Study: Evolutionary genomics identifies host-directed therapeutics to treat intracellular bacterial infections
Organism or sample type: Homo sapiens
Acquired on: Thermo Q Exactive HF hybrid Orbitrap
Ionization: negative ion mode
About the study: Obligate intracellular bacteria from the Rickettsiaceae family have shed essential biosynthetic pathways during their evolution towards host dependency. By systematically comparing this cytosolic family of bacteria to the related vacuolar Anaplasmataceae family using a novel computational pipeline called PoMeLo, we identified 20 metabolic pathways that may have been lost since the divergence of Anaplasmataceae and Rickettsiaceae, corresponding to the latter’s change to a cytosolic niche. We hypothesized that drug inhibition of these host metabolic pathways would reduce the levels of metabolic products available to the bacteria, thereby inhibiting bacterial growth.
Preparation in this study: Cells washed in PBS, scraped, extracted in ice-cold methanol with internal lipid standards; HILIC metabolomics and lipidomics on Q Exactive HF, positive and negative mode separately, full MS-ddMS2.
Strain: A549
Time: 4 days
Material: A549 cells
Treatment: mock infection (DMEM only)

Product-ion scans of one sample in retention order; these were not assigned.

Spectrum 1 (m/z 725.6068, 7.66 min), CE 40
61.9871 : 100%, 301.7789 : 4%, 665.6293 : 3%

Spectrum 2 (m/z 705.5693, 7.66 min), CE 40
59.0125 : 100%, 61.9872 : 5%, 77.8722 : 4%, 112.9844 : 6%, 215.9271 : 6%, 272.9785 : 5%, 279.9254 : 4%, 301.7981 : 11%, 391.3791 : 6%, 645.6119 : 23%

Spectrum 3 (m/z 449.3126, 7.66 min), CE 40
51.2800 : 28%, 55.4968 : 30%, 68.2750 : 27%, 86.0268 : 28%, 130.5257 : 27%, 131.7091 : 34%, 162.2705 : 29%, 259.0245 : 34%, 299.5693 : 30%, 301.7773 : 100%

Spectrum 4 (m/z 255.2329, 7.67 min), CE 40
255.1674 : 1%, 255.2001 : 2%, 255.2327 : 100%

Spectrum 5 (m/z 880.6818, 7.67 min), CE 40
78.9579 : 11%, 83.0239 : 17%, 214.9284 : 9%, 219.1129 : 9%, 228.8371 : 9%, 301.7891 : 12%, 303.2322 : 100%, 380.9254 : 8%, 792.3848 : 10%, 806.6420 : 28%

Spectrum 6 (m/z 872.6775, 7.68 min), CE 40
61.9871 : 33%, 78.9579 : 100%, 152.9951 : 27%, 301.7849 : 68%, 335.2958 : 36%, 337.3123 : 54%, 363.3257 : 40%, 367.3577 : 40%, 785.6085 : 25%, 812.6545 : 88%

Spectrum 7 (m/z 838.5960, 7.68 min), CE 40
59.0129 : 33%, 78.9579 : 26%, 281.2490 : 18%, 301.7671 : 12%, 301.8068 : 22%, 309.2784 : 22%, 337.3114 : 100%, 522.3188 : 9%, 691.7235 : 8%, 756.5900 : 50%

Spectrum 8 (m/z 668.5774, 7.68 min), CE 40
221.1203 : 52%, 301.7990 : 100%, 484.1526 : 52%, 516.6167 : 59%

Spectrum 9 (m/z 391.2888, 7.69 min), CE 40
59.0125 : 100%, 301.7892 : 6%

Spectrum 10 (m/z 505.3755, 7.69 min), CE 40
59.0126 : 100%, 61.9064 : 3%, 137.8984 : 2%, 301.7776 : 10%, 445.3556 : 7%

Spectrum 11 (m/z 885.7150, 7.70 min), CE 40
61.9871 : 21%, 78.9579 : 100%, 168.0423 : 26%, 301.7700 : 3%, 301.8103 : 3%, 811.6707 : 5%, 825.6866 : 44%

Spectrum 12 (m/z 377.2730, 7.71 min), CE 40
52.8070 : 52%, 60.2666 : 53%, 94.4811 : 42%, 98.7014 : 43%, 99.9130 : 51%, 123.3660 : 45%, 215.6463 : 65%, 255.5495 : 53%, 301.7794 : 100%

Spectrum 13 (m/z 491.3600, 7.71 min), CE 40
69.9017 : 29%, 73.2631 : 30%, 84.2799 : 29%, 107.3756 : 27%, 114.7027 : 32%, 123.9726 : 29%, 276.6000 : 31%, 301.8048 : 100%

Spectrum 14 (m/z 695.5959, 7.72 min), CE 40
61.9871 : 100%

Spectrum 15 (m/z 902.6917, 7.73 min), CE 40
78.9578 : 91%, 168.0422 : 18%, 227.2018 : 24%, 255.2325 : 98%, 301.8010 : 12%, 365.3440 : 61%, 656.1335 : 10%, 706.5009 : 10%, 825.6883 : 16%, 828.6633 : 100%

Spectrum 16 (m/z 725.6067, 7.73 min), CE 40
61.9871 : 100%, 88.0028 : 4%

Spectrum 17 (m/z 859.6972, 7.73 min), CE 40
61.9870 : 23%, 78.9578 : 100%, 168.0423 : 25%, 301.7903 : 3%, 799.6707 : 47%

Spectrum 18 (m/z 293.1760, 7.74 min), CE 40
71.0129 : 6%, 136.0878 : 17%, 192.1150 : 20%, 193.1589 : 48%, 205.1228 : 7%, 220.1463 : 48%, 221.1543 : 100%, 236.1051 : 79%, 249.1855 : 15%, 293.1763 : 40%

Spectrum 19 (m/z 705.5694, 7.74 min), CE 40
59.0126 : 100%, 173.1566 : 3%, 181.7968 : 3%, 301.7947 : 10%, 662.6119 : 5%

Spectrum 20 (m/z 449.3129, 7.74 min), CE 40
92.0889 : 18%, 102.1180 : 19%, 298.1164 : 18%, 301.8008 : 100%, 338.3361 : 21%, 426.8301 : 23%

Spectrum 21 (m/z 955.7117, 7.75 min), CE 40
78.9580 : 25%, 141.0159 : 100%, 214.7647 : 5%, 301.7848 : 8%, 668.2275 : 5%, 782.6761 : 5%, 799.6696 : 26%, 812.7575 : 5%, 844.4583 : 7%, 849.9708 : 5%

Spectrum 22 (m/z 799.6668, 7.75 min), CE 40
78.9579 : 100%, 168.0422 : 22%, 301.7749 : 2%, 799.6709 : 39%

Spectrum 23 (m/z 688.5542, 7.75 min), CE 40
59.0127 : 64%, 183.9716 : 18%, 208.7645 : 16%, 301.7932 : 100%, 454.2997 : 18%

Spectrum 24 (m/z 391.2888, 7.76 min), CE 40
59.0125 : 100%, 301.7982 : 6%, 331.2678 : 2%

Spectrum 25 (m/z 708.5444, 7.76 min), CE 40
59.0127 : 18%, 61.9871 : 100%, 301.7944 : 21%, 406.3641 : 9%, 440.4659 : 8%, 607.3317 : 8%, 662.6077 : 98%

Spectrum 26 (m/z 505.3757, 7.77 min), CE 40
59.0125 : 100%, 301.7985 : 9%, 331.2688 : 3%, 445.3533 : 8%, 459.9970 : 2%, 464.7642 : 2%

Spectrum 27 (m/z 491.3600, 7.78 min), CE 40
79.8326 : 41%, 101.0662 : 41%, 143.1325 : 42%, 249.4130 : 45%, 301.7902 : 100%

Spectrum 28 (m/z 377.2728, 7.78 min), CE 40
50.8770 : 23%, 80.3366 : 27%, 88.1355 : 27%, 132.3634 : 30%, 134.1580 : 23%, 174.2799 : 31%, 301.7755 : 100%

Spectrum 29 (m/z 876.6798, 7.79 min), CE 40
61.9871 : 100%, 78.9578 : 90%, 80.9621 : 9%, 168.0425 : 19%, 169.0461 : 3%, 170.0477 : 3%, 301.8064 : 3%, 799.6705 : 6%, 801.6807 : 6%, 802.6793 : 41%

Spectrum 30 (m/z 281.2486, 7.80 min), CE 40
58.8910 : 1%, 281.2484 : 100%

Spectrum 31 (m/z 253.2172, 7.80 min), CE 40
85.0913 : 1%, 253.2171 : 100%

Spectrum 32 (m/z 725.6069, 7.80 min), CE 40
55.9929 : 2%, 61.9871 : 100%, 78.9348 : 2%, 94.8615 : 2%, 301.7694 : 6%, 301.8113 : 6%, 502.2894 : 2%

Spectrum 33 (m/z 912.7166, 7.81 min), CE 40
71.0128 : 27%, 89.0234 : 30%, 96.9590 : 21%, 160.0753 : 25%, 301.7775 : 79%, 301.8186 : 38%, 419.1733 : 19%, 672.6332 : 24%, 852.7016 : 100%

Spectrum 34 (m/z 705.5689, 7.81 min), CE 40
59.0125 : 100%, 301.7898 : 4%, 662.6111 : 4%

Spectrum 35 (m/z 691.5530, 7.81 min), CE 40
54.9333 : 40%, 270.7727 : 43%, 301.7729 : 88%, 301.8125 : 100%, 315.0592 : 45%, 585.5404 : 46%, 629.0165 : 52%, 677.3171 : 42%

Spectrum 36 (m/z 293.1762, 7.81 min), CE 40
71.0128 : 7%, 136.0881 : 18%, 192.1150 : 20%, 193.1592 : 48%, 205.1234 : 6%, 220.1466 : 47%, 221.1542 : 100%, 236.1052 : 74%, 249.1856 : 16%, 293.1761 : 39%

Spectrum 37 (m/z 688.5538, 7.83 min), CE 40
59.0126 : 29%, 86.0219 : 19%, 301.7895 : 100%, 455.9877 : 23%, 553.2068 : 25%, 561.3147 : 20%

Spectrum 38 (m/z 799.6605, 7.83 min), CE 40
78.9578 : 100%, 168.0421 : 20%, 301.7768 : 3%, 799.6705 : 32%

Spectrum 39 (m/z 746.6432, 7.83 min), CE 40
68.9946 : 6%, 83.0240 : 100%, 112.9847 : 7%, 153.9715 : 2%, 290.7410 : 2%, 298.9470 : 2%, 300.0783 : 3%, 343.7066 : 2%, 588.3688 : 3%

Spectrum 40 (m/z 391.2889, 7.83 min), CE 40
59.0125 : 100%, 301.7748 : 3%

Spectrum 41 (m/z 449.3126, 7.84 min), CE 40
62.1824 : 21%, 88.6176 : 19%, 90.0236 : 20%, 93.5645 : 21%, 98.5148 : 18%, 146.2087 : 19%, 206.2783 : 19%, 301.7965 : 100%, 341.6180 : 19%, 407.1542 : 23%

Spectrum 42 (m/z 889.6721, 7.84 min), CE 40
61.9871 : 100%, 301.7900 : 2%, 829.6730 : 4%

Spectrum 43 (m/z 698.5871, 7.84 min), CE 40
69.0889 : 65%, 263.0829 : 72%, 301.8066 : 97%, 319.6841 : 67%, 454.9737 : 71%, 662.6080 : 100%, 665.0624 : 78%, 693.2000 : 76%

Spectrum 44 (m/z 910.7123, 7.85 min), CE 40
83.0239 : 100%

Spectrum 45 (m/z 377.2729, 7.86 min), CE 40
122.1420 : 56%, 221.0615 : 54%, 301.7679 : 91%, 301.8086 : 100%, 322.1938 : 62%

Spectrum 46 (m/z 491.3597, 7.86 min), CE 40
52.0160 : 14%, 56.9403 : 14%, 58.0652 : 16%, 233.9281 : 16%, 301.7985 : 100%

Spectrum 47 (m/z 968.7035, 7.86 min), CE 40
71.0130 : 8%, 96.9590 : 11%, 141.0159 : 100%, 301.7944 : 11%, 326.3470 : 7%, 337.3486 : 6%, 646.6211 : 9%, 826.6810 : 93%, 848.6597 : 34%, 866.9034 : 6%

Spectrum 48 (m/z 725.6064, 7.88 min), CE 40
61.9871 : 100%, 301.8044 : 2%

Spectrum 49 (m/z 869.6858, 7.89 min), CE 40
71.0125 : 28%, 89.0231 : 28%, 101.0231 : 34%, 113.0234 : 25%, 290.1588 : 21%, 301.7809 : 100%, 317.8843 : 20%, 646.6176 : 27%, 826.6840 : 89%

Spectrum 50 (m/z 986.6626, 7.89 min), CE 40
99.9244 : 2%, 100.9326 : 3%, 115.9195 : 100%, 116.9273 : 3%, 158.9745 : 27%, 301.7752 : 4%

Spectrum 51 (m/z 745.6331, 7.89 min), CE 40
61.9871 : 100%, 108.0413 : 2%, 119.9148 : 2%, 169.1155 : 3%, 301.7837 : 3%, 447.8426 : 3%, 573.8529 : 3%

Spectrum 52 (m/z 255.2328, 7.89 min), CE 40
148.1455 : 1%, 255.2326 : 100%

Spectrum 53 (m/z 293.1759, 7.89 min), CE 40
71.0130 : 8%, 96.9591 : 10%, 136.0883 : 20%, 192.1150 : 19%, 193.1591 : 40%, 220.1465 : 50%, 221.1541 : 100%, 236.1051 : 72%, 249.1857 : 12%, 293.1766 : 36%

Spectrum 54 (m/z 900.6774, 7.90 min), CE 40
72.9919 : 100%, 78.9579 : 86%, 152.9949 : 7%, 168.0424 : 17%, 281.2479 : 7%, 301.7975 : 24%, 395.3904 : 7%, 492.7448 : 8%, 514.8953 : 7%, 826.6891 : 35%

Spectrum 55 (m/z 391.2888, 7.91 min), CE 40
59.0125 : 100%, 301.7927 : 3%, 331.2685 : 3%

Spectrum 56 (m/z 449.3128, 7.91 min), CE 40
58.2812 : 20%, 59.1967 : 20%, 71.2568 : 24%, 74.4734 : 21%, 78.2769 : 20%, 119.9554 : 21%, 153.7935 : 23%, 218.5663 : 25%, 301.7779 : 100%, 395.0728 : 21%

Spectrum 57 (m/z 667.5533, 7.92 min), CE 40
61.9873 : 72%, 70.0373 : 63%, 162.1329 : 76%, 301.7775 : 100%, 421.7377 : 86%, 422.5102 : 72%, 572.7225 : 71%

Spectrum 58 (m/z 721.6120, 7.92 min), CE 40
50.6716 : 3%, 61.9871 : 100%, 87.8232 : 3%, 95.7927 : 3%, 301.7996 : 4%, 707.9898 : 3%

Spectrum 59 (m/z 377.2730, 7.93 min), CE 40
159.9287 : 37%, 191.7975 : 43%, 201.8320 : 33%, 301.7936 : 100%

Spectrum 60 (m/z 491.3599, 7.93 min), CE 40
138.1824 : 24%, 240.9738 : 26%, 301.7906 : 100%, 333.0671 : 25%, 404.1060 : 31%, 452.0012 : 27%
